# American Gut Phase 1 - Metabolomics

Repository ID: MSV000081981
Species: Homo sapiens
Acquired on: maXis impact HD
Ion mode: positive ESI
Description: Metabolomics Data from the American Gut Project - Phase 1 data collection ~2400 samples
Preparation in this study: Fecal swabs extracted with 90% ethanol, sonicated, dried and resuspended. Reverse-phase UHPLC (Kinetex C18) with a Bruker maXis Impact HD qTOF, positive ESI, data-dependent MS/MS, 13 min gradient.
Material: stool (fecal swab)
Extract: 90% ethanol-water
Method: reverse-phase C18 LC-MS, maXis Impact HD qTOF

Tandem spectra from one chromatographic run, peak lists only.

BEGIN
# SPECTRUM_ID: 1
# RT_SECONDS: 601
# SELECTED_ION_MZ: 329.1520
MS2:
133.090 / 67
158.961 / 38
162.913 / 54
172.991 / 44
204.985 / 56
277.148 / 79
281.896 / 100
283.153 / 65
286.998 / 52
327.248 / 54
END

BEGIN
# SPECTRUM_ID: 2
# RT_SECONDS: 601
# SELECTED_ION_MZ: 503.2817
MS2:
90.972 / 3
147.115 / 5
198.077 / 5
261.147 / 5
279.112 / 5
319.127 / 5
335.204 / 3
336.960 / 3
353.005 / 3
357.189 / 3
411.278 / 4
418.997 / 4
429.326 / 4
438.216 / 4
457.284 / 13
472.555 / 4
485.376 / 3
501.193 / 7
501.289 / 3
501.368 / 13
501.410 / 4
503.284 / 100
END

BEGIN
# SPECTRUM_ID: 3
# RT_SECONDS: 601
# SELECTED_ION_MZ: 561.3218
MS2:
90.977 / 8
124.084 / 9
125.980 / 4
167.051 / 4
190.897 / 6
192.001 / 5
225.884 / 5
227.946 / 5
282.281 / 7
396.243 / 5
396.880 / 7
416.234 / 4
479.332 / 5
503.273 / 8
515.323 / 15
523.010 / 4
536.360 / 5
558.368 / 7
558.398 / 6
559.380 / 66
559.512 / 33
561.322 / 100
END

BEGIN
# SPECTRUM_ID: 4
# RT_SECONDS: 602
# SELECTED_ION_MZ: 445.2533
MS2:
107.966 / 40
109.098 / 21
140.045 / 13
180.114 / 15
190.904 / 19
262.103 / 17
303.953 / 13
304.904 / 14
353.268 / 18
362.964 / 12
377.223 / 16
399.237 / 86
401.240 / 16
402.976 / 21
403.184 / 23
405.034 / 14
407.050 / 17
443.210 / 12
443.244 / 22
443.293 / 41
443.338 / 100
443.447 / 16
END

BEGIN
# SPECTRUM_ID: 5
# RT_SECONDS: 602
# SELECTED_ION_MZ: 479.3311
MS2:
80.947 / 7
98.984 / 19
99.984 / 8
119.060 / 6
158.961 / 5
221.079 / 5
242.845 / 5
256.262 / 4
267.178 / 4
287.198 / 7
355.268 / 7
372.819 / 7
391.264 / 4
410.305 / 6
474.740 / 4
476.294 / 4
476.380 / 6
477.214 / 6
477.290 / 7
477.355 / 5
477.822 / 5
479.327 / 100
END

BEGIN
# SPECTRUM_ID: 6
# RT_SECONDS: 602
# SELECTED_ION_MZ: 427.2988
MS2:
90.974 / 4
117.048 / 3
137.053 / 4
158.961 / 5
167.070 / 4
184.116 / 5
190.908 / 3
200.857 / 5
201.202 / 4
222.974 / 4
383.246 / 3
384.957 / 3
385.185 / 3
396.172 / 6
407.959 / 4
425.256 / 4
425.353 / 6
425.505 / 6
427.302 / 100
END

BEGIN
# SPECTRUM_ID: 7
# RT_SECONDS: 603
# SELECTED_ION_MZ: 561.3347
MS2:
115.075 / 8
117.090 / 9
175.122 / 9
190.904 / 8
190.937 / 8
205.156 / 7
283.274 / 8
289.963 / 7
299.153 / 17
310.305 / 9
393.973 / 6
398.251 / 7
401.231 / 5
427.741 / 7
479.313 / 11
480.332 / 6
515.324 / 22
518.987 / 8
521.269 / 8
559.379 / 100
559.517 / 46
559.614 / 6
END

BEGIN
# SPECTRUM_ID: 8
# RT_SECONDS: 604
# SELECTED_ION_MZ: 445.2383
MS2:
90.975 / 8
91.054 / 5
107.948 / 3
107.963 / 6
137.127 / 3
195.117 / 5
218.923 / 5
218.965 / 3
256.929 / 3
292.900 / 4
295.145 / 4
363.965 / 3
367.245 / 3
389.255 / 3
399.238 / 6
400.237 / 6
404.958 / 3
442.367 / 3
443.300 / 22
443.335 / 22
445.241 / 100
END

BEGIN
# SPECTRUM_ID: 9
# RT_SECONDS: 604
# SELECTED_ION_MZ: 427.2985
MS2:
90.979 / 12
121.027 / 6
133.081 / 4
137.090 / 4
200.194 / 5
228.134 / 4
237.102 / 5
252.858 / 4
257.103 / 5
259.091 / 3
290.965 / 3
305.292 / 3
309.279 / 5
325.121 / 4
382.326 / 4
383.017 / 4
386.984 / 4
405.396 / 3
424.447 / 4
425.289 / 5
425.471 / 4
427.305 / 100
END

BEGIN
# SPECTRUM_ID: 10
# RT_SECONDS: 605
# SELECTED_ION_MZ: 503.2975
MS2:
87.042 / 59
107.968 / 46
165.928 / 45
185.119 / 54
216.919 / 36
288.250 / 46
298.824 / 55
334.956 / 36
335.229 / 39
337.243 / 54
407.143 / 46
427.130 / 39
437.188 / 34
437.247 / 57
443.016 / 39
457.280 / 100
481.255 / 34
500.206 / 34
501.288 / 59
501.334 / 96
501.377 / 45
501.414 / 39
END

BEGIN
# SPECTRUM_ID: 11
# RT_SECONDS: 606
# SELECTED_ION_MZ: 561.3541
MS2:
84.047 / 4
145.083 / 3
147.092 / 2
225.110 / 4
243.941 / 5
282.277 / 5
310.311 / 12
333.136 / 5
349.991 / 3
395.225 / 4
396.220 / 3
399.179 / 3
469.314 / 5
483.848 / 3
500.866 / 3
502.165 / 3
504.485 / 3
515.322 / 12
558.362 / 5
559.292 / 6
559.383 / 100
559.518 / 36
END

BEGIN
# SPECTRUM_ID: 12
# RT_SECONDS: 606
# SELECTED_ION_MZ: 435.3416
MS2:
98.983 / 100
99.115 / 3
116.989 / 7
239.003 / 4
247.052 / 3
267.173 / 3
308.889 / 3
317.160 / 3
375.220 / 4
421.200 / 2
433.285 / 3
END

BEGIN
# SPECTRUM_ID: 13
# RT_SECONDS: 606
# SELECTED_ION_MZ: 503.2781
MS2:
86.101 / 59
121.098 / 46
133.093 / 51
168.075 / 53
170.961 / 32
261.012 / 32
268.000 / 31
268.944 / 34
309.193 / 49
316.142 / 32
334.979 / 54
338.100 / 32
340.145 / 34
341.027 / 46
428.316 / 34
429.140 / 32
457.272 / 100
458.282 / 61
499.979 / 31
500.274 / 49
500.337 / 29
501.375 / 66
END

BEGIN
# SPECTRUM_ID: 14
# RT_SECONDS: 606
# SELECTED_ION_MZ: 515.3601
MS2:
80.947 / 15
156.108 / 6
156.957 / 6
182.081 / 7
208.893 / 7
226.960 / 12
232.865 / 7
276.984 / 6
282.834 / 8
321.109 / 8
322.984 / 10
328.215 / 5
407.299 / 7
451.113 / 5
456.990 / 8
457.326 / 7
473.152 / 5
489.806 / 10
512.501 / 14
513.241 / 7
513.375 / 5
515.352 / 100
END

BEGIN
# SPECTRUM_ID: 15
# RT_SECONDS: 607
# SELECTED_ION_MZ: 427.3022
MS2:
108.039 / 4
116.972 / 5
172.983 / 6
208.908 / 3
295.084 / 5
357.195 / 5
364.365 / 5
365.224 / 4
392.429 / 4
424.458 / 3
425.259 / 4
427.303 / 100
END

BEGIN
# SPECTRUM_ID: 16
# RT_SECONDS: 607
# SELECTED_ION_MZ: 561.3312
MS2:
93.069 / 5
107.975 / 6
145.067 / 4
152.008 / 3
198.987 / 7
255.151 / 5
263.050 / 4
295.151 / 4
309.322 / 4
310.306 / 5
343.211 / 4
428.265 / 4
429.051 / 3
457.276 / 4
515.311 / 10
516.274 / 4
516.320 / 6
547.046 / 4
559.381 / 94
559.517 / 37
559.564 / 7
561.326 / 100
END

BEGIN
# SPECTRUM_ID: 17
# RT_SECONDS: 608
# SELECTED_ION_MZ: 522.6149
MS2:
84.046 / 18
115.961 / 43
137.093 / 23
177.987 / 20
179.173 / 22
188.913 / 43
190.902 / 57
209.115 / 22
216.930 / 31
270.315 / 22
290.834 / 23
291.825 / 20
297.130 / 27
310.307 / 18
310.887 / 24
338.972 / 20
398.025 / 21
420.119 / 26
454.910 / 27
479.328 / 100
520.161 / 26
520.597 / 21
END

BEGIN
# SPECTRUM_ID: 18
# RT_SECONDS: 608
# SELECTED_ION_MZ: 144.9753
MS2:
121.965 / 100
123.964 / 3
131.962 / 18
END

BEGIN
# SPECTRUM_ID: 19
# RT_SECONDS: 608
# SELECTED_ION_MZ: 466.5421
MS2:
81.017 / 8
87.042 / 7
90.975 / 5
98.966 / 9
119.085 / 8
157.989 / 8
206.094 / 12
270.242 / 8
286.840 / 7
310.297 / 5
376.180 / 8
382.960 / 8
403.302 / 8
423.360 / 7
463.290 / 5
464.299 / 14
464.492 / 8
466.539 / 100
END

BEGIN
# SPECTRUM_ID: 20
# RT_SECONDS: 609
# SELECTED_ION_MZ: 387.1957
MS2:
122.985 / 4
184.887 / 5
216.921 / 8
233.021 / 5
255.113 / 3
261.009 / 4
281.068 / 6
305.015 / 3
315.147 / 3
320.951 / 3
321.250 / 5
338.347 / 3
341.195 / 9
342.189 / 3
346.000 / 3
371.202 / 3
385.172 / 3
385.255 / 24
385.294 / 6
387.200 / 100
END

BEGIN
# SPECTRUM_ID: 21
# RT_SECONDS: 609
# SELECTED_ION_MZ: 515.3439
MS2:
124.083 / 42
168.965 / 35
185.988 / 50
256.255 / 40
291.289 / 42
311.286 / 46
328.200 / 40
328.912 / 33
427.264 / 33
444.803 / 33
445.193 / 31
455.151 / 40
471.318 / 58
473.008 / 67
478.345 / 52
497.203 / 42
512.419 / 40
513.361 / 100
END

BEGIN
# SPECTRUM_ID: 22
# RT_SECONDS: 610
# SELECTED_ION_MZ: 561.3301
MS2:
87.047 / 7
124.085 / 6
158.967 / 3
203.120 / 3
229.122 / 3
240.966 / 3
256.266 / 3
282.283 / 3
299.306 / 4
300.374 / 4
311.125 / 3
343.116 / 4
419.983 / 3
469.311 / 3
504.818 / 4
515.322 / 4
516.137 / 4
555.117 / 3
559.244 / 4
559.380 / 73
559.514 / 40
561.325 / 100
END

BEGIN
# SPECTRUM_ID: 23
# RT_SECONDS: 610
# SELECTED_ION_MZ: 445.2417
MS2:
89.058 / 3
140.066 / 5
216.070 / 4
264.222 / 3
277.003 / 3
293.992 / 4
299.169 / 5
341.199 / 5
357.187 / 3
381.203 / 3
387.230 / 3
399.227 / 11
400.234 / 12
413.196 / 3
419.102 / 3
442.215 / 3
443.291 / 22
443.336 / 24
443.430 / 3
445.240 / 100
END

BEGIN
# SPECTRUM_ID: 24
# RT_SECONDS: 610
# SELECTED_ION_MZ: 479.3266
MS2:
91.980 / 4
98.982 / 12
127.148 / 6
191.969 / 5
247.000 / 6
267.176 / 7
271.147 / 5
275.114 / 6
296.068 / 6
308.888 / 5
309.029 / 7
311.137 / 12
311.950 / 7
314.852 / 9
350.967 / 6
363.828 / 5
459.385 / 4
465.330 / 5
476.286 / 8
476.406 / 7
477.283 / 8
479.324 / 100
END

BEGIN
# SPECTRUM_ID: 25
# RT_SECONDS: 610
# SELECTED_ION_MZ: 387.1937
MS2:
80.946 / 12
82.029 / 11
218.915 / 14
224.139 / 9
270.096 / 13
301.173 / 10
304.981 / 19
314.054 / 9
320.864 / 7
321.081 / 15
329.017 / 8
341.195 / 54
342.203 / 8
344.958 / 11
347.001 / 13
384.710 / 12
385.219 / 29
385.257 / 100
END

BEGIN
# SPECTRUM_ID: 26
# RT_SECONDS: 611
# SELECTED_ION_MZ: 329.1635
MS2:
92.055 / 50
118.964 / 47
133.085 / 57
158.964 / 75
207.126 / 100
236.894 / 60
283.147 / 82
289.041 / 65
310.969 / 42
327.267 / 87
327.397 / 67
END

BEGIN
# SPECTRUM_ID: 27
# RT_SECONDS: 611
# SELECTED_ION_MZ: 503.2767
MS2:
159.099 / 16
218.872 / 16
222.164 / 27
250.960 / 19
312.299 / 21
337.219 / 25
365.345 / 25
381.247 / 18
399.241 / 36
432.995 / 25
437.194 / 28
438.200 / 33
447.195 / 19
457.180 / 22
457.283 / 80
458.287 / 35
463.062 / 20
501.282 / 21
501.326 / 100
END

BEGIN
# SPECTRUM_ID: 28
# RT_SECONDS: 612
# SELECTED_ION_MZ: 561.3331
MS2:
80.946 / 4
83.086 / 4
104.006 / 3
124.090 / 3
130.062 / 3
222.983 / 4
226.955 / 3
243.296 / 5
279.175 / 3
282.284 / 6
302.884 / 3
401.906 / 3
469.302 / 6
473.287 / 3
475.025 / 3
515.318 / 7
516.338 / 3
541.417 / 3
556.709 / 5
559.382 / 100
559.519 / 55
561.329 / 93
END

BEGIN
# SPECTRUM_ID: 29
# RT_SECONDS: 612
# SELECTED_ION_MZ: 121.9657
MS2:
121.039 / 5
121.966 / 100
122.072 / 9
122.097 / 30
END

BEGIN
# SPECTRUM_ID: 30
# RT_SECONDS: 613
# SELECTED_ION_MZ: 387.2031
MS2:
80.946 / 4
225.143 / 4
226.065 / 6
245.112 / 3
295.189 / 4
313.183 / 3
340.331 / 5
341.192 / 10
385.262 / 22
387.201 / 100
END

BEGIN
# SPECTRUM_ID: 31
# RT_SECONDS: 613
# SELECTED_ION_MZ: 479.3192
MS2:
98.983 / 13
107.970 / 6
119.963 / 9
124.938 / 5
133.981 / 8
171.086 / 9
174.141 / 7
249.035 / 6
256.295 / 6
258.083 / 5
268.276 / 5
312.306 / 5
312.962 / 7
349.187 / 6
372.962 / 5
411.210 / 5
435.357 / 7
477.284 / 13
479.325 / 100
END

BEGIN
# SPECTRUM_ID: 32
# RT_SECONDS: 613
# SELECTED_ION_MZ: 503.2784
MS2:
95.084 / 4
158.964 / 4
184.885 / 4
186.876 / 3
231.054 / 5
256.909 / 3
283.154 / 4
354.213 / 4
378.191 / 4
400.983 / 4
411.241 / 3
436.964 / 5
437.032 / 3
437.189 / 4
437.229 / 4
447.234 / 3
457.279 / 16
458.286 / 3
459.020 / 3
500.340 / 4
501.341 / 12
503.284 / 100
END

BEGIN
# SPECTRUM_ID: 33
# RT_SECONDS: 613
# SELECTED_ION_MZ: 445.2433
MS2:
131.011 / 6
222.979 / 5
272.971 / 6
341.195 / 7
345.339 / 4
353.225 / 10
386.981 / 4
399.159 / 5
399.218 / 16
400.189 / 4
426.183 / 5
438.275 / 3
442.300 / 5
443.293 / 12
443.340 / 22
445.243 / 100
END

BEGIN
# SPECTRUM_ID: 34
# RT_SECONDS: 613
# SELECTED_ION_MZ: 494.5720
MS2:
87.044 / 4
88.045 / 3
90.976 / 3
162.995 / 4
182.893 / 3
208.880 / 3
251.084 / 4
254.289 / 3
261.940 / 3
271.180 / 3
319.144 / 4
347.013 / 4
358.423 / 2
364.840 / 3
377.108 / 2
429.027 / 3
435.363 / 5
436.260 / 2
436.989 / 2
489.808 / 3
492.501 / 3
494.571 / 100
END

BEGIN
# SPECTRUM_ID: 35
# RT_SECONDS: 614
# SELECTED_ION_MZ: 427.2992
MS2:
89.059 / 50
90.976 / 57
118.972 / 68
184.887 / 61
190.902 / 100
209.913 / 61
210.909 / 64
215.133 / 48
274.240 / 64
358.146 / 45
367.333 / 61
368.947 / 80
368.991 / 57
379.828 / 66
425.265 / 41
425.326 / 52
END

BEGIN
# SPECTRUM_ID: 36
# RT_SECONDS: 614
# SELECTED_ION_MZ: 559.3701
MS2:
87.044 / 100
90.974 / 25
93.041 / 21
124.083 / 35
158.965 / 45
165.019 / 35
172.984 / 25
206.143 / 34
211.017 / 27
226.112 / 22
230.975 / 26
302.827 / 22
312.295 / 23
394.974 / 31
395.215 / 28
428.275 / 22
443.312 / 42
515.315 / 77
515.365 / 51
518.986 / 28
521.265 / 30
557.370 / 46
END

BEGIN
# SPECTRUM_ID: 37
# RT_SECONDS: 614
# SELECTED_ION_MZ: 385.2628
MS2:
82.944 / 12
135.118 / 11
206.094 / 12
247.132 / 5
315.188 / 6
326.143 / 8
338.341 / 21
341.192 / 28
383.200 / 6
383.276 / 100
385.258 / 65
END

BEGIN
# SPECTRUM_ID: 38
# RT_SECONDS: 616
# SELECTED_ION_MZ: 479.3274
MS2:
97.026 / 8
98.982 / 12
104.010 / 6
115.964 / 7
124.938 / 8
166.902 / 13
190.014 / 7
190.963 / 7
195.122 / 9
240.969 / 8
284.339 / 7
305.003 / 6
311.137 / 8
329.150 / 8
360.214 / 7
398.969 / 7
409.212 / 8
435.364 / 16
449.090 / 8
462.329 / 8
477.279 / 7
479.322 / 100
END

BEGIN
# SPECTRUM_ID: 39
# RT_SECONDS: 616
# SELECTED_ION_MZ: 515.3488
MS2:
87.041 / 5
95.037 / 4
173.065 / 4
190.906 / 5
242.803 / 4
251.062 / 5
283.266 / 3
284.174 / 5
329.220 / 5
381.243 / 5
412.268 / 4
415.196 / 3
424.037 / 6
446.168 / 5
469.306 / 10
471.226 / 3
472.223 / 3
499.009 / 4
513.341 / 4
513.408 / 3
513.502 / 5
515.351 / 100
END

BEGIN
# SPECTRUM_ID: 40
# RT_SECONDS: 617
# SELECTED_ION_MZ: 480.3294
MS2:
80.946 / 14
85.102 / 16
87.042 / 16
99.081 / 11
107.967 / 9
124.937 / 51
138.103 / 12
145.102 / 15
147.896 / 13
270.965 / 14
281.967 / 16
298.165 / 9
304.993 / 9
311.127 / 9
312.132 / 15
323.154 / 12
325.160 / 10
400.994 / 10
422.191 / 10
437.240 / 12
455.264 / 12
480.323 / 100
END

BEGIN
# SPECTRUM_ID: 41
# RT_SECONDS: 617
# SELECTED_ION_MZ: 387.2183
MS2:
80.950 / 27
148.985 / 25
153.050 / 37
162.050 / 25
235.734 / 21
287.146 / 17
296.334 / 18
317.122 / 17
326.092 / 19
338.358 / 16
339.255 / 17
341.193 / 72
385.175 / 22
385.217 / 42
385.260 / 100
END

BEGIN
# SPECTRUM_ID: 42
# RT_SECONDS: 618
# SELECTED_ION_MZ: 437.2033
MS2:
80.947 / 4
87.045 / 14
98.985 / 100
116.992 / 11
133.084 / 4
153.154 / 4
227.201 / 4
267.169 / 4
303.109 / 5
393.297 / 3
END

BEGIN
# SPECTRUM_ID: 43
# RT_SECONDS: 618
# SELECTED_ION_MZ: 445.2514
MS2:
107.966 / 17
132.991 / 17
192.097 / 10
254.144 / 19
254.978 / 14
270.190 / 14
281.248 / 21
283.245 / 10
308.950 / 20
351.783 / 11
361.034 / 17
399.234 / 20
443.131 / 11
443.306 / 100
END

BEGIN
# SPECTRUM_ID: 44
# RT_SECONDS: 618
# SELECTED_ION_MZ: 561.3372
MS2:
117.092 / 4
185.136 / 6
226.120 / 5
250.183 / 5
282.269 / 9
299.299 / 5
310.306 / 7
318.232 / 4
327.343 / 5
374.322 / 8
415.227 / 5
456.300 / 7
475.915 / 4
498.391 / 4
515.321 / 21
516.327 / 5
522.255 / 5
534.988 / 6
545.206 / 4
559.122 / 4
559.379 / 100
559.521 / 64
END

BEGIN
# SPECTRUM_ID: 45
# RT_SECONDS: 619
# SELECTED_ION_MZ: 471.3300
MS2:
90.979 / 5
125.094 / 6
148.121 / 4
184.887 / 3
231.998 / 4
259.171 / 4
303.125 / 5
321.326 / 4
365.192 / 5
413.894 / 4
425.298 / 8
427.023 / 3
466.524 / 4
468.314 / 8
468.372 / 5
468.430 / 3
469.256 / 6
469.325 / 9
469.483 / 5
471.327 / 100
END

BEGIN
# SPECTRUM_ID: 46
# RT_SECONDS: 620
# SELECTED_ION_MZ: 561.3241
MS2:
80.949 / 4
119.977 / 3
124.085 / 4
133.086 / 3
160.978 / 3
247.186 / 3
282.287 / 3
296.299 / 3
310.310 / 6
325.120 / 3
398.182 / 3
413.284 / 3
420.927 / 3
495.835 / 4
503.267 / 3
505.215 / 4
515.324 / 12
516.318 / 5
550.475 / 4
559.382 / 75
559.516 / 31
561.324 / 100
END

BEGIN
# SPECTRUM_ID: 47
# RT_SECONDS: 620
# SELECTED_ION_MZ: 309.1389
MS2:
140.065 / 78
142.122 / 78
154.899 / 53
167.034 / 78
228.019 / 47
240.895 / 89
264.050 / 50
268.301 / 100
307.173 / 72
307.256 / 72
END

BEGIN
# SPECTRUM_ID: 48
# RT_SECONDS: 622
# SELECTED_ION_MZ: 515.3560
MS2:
90.975 / 3
214.992 / 5
256.259 / 4
350.877 / 3
363.006 / 5
379.026 / 3
397.243 / 3
513.297 / 3
513.332 / 3
513.386 / 3
513.407 / 4
513.509 / 3
515.351 / 100
END

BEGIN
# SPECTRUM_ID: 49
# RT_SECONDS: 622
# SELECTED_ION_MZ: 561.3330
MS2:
95.083 / 4
124.087 / 3
189.014 / 6
310.314 / 4
313.193 / 4
373.203 / 5
390.960 / 4
399.241 / 4
411.272 / 9
422.977 / 5
457.283 / 6
473.259 / 4
503.299 / 5
515.326 / 12
516.325 / 9
521.370 / 5
523.014 / 5
537.461 / 5
558.393 / 4
559.379 / 98
559.520 / 39
561.328 / 100
END

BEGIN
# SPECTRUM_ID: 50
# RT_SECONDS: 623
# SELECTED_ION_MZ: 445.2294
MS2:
92.055 / 14
149.017 / 18
162.016 / 27
219.004 / 13
248.160 / 16
270.994 / 25
276.091 / 13
290.069 / 19
301.227 / 22
306.895 / 12
311.032 / 16
317.003 / 27
331.199 / 15
353.673 / 18
388.955 / 12
399.234 / 36
402.994 / 19
442.350 / 44
443.143 / 20
443.250 / 32
443.319 / 100
END

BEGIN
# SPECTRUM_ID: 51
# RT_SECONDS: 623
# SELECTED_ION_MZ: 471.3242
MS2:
82.945 / 6
126.973 / 5
147.053 / 6
157.983 / 4
171.138 / 5
260.235 / 4
346.982 / 6
347.023 / 4
358.209 / 3
377.732 / 5
386.991 / 4
405.175 / 7
407.960 / 6
409.184 / 4
422.234 / 6
423.330 / 5
427.203 / 6
432.982 / 4
468.378 / 3
468.538 / 5
469.370 / 4
471.326 / 100
END

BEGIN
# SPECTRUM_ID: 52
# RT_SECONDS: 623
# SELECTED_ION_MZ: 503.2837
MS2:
121.106 / 7
132.988 / 5
184.977 / 6
219.063 / 7
230.980 / 6
264.988 / 6
271.135 / 8
282.274 / 7
326.058 / 6
327.230 / 5
352.972 / 5
361.151 / 5
392.855 / 5
401.240 / 5
414.171 / 6
437.192 / 5
457.280 / 21
463.008 / 7
485.004 / 5
501.314 / 6
501.381 / 7
503.279 / 100
END

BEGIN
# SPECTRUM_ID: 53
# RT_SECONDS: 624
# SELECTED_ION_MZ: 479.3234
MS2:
98.980 / 4
106.966 / 5
116.998 / 4
120.003 / 5
135.120 / 5
167.072 / 4
217.042 / 5
220.121 / 4
235.154 / 6
272.974 / 3
283.173 / 7
311.132 / 7
312.125 / 5
312.147 / 7
383.177 / 3
405.174 / 4
423.190 / 3
476.424 / 4
477.294 / 3
477.359 / 3
479.324 / 100
END

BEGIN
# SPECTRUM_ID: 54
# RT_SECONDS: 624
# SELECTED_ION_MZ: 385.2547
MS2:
80.951 / 16
124.919 / 16
205.190 / 17
216.919 / 17
219.052 / 12
222.104 / 9
283.155 / 9
295.184 / 9
304.980 / 24
338.331 / 11
341.193 / 26
342.292 / 13
383.160 / 11
383.280 / 100
END

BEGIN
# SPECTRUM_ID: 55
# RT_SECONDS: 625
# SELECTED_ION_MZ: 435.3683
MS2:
98.984 / 100
108.042 / 3
116.995 / 4
155.104 / 3
238.072 / 3
266.985 / 2
267.169 / 5
299.114 / 3
300.969 / 2
331.053 / 3
349.193 / 2
365.014 / 3
365.138 / 2
377.189 / 4
393.331 / 5
416.265 / 3
433.144 / 4
433.242 / 6
END

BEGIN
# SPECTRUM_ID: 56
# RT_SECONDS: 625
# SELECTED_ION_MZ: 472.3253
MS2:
89.057 / 74
98.984 / 77
133.088 / 71
143.107 / 74
295.180 / 68
304.887 / 77
305.114 / 94
306.897 / 88
401.281 / 79
402.191 / 71
403.196 / 77
409.176 / 62
412.125 / 82
413.247 / 100
415.244 / 62
415.480 / 65
435.361 / 71
446.829 / 74
469.355 / 85
469.389 / 82
469.450 / 71
470.275 / 88
END

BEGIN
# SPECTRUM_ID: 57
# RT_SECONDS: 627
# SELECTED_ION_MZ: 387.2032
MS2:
154.950 / 7
241.107 / 4
247.134 / 6
283.148 / 5
284.156 / 4
304.984 / 9
341.196 / 22
364.017 / 5
385.254 / 20
385.292 / 26
387.198 / 100
END

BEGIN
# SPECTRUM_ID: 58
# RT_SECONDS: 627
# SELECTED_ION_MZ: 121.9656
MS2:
121.073 / 7
121.965 / 100
122.074 / 5
122.096 / 26
END

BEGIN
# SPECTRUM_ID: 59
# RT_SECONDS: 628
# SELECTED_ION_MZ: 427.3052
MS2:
90.976 / 9
103.036 / 5
121.027 / 6
184.884 / 3
189.043 / 3
193.011 / 3
222.980 / 4
263.049 / 3
294.206 / 3
347.218 / 3
352.972 / 3
379.094 / 2
380.356 / 4
425.116 / 3
427.305 / 100
END

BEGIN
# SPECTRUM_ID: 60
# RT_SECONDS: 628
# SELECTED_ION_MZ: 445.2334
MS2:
80.948 / 53
87.976 / 34
211.033 / 25
225.043 / 27
231.066 / 27
254.140 / 31
277.884 / 17
283.264 / 24
317.058 / 19
341.190 / 50
399.243 / 70
400.234 / 18
423.961 / 16
424.972 / 20
430.286 / 17
442.408 / 25
443.217 / 20
443.279 / 45
443.337 / 100
END

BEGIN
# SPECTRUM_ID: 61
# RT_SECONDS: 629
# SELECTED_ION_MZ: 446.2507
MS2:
177.113 / 42
195.178 / 47
281.136 / 24
295.187 / 31
329.163 / 31
331.042 / 31
341.195 / 23
353.221 / 30
359.178 / 28
399.238 / 89
400.245 / 31
402.956 / 30
403.282 / 26
443.349 / 28
444.293 / 100
444.476 / 46
END

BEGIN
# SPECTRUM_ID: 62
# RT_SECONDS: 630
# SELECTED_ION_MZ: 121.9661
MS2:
103.955 / 5
121.965 / 100
END

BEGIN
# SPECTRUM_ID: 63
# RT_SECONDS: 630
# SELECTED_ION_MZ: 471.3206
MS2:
115.077 / 50
168.037 / 54
201.805 / 48
237.020 / 35
258.020 / 44
266.045 / 37
268.963 / 61
294.263 / 37
300.968 / 35
306.029 / 54
306.102 / 30
379.314 / 80
398.969 / 46
410.390 / 41
425.282 / 78
463.464 / 33
468.278 / 43
468.512 / 43
468.542 / 39
468.986 / 100
469.220 / 74
469.536 / 48
END

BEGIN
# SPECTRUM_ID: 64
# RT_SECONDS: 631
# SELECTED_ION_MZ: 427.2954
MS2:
90.978 / 100
121.101 / 55
154.832 / 58
220.961 / 42
307.259 / 36
359.208 / 31
365.235 / 53
405.971 / 40
406.993 / 45
425.166 / 40
425.294 / 40
END
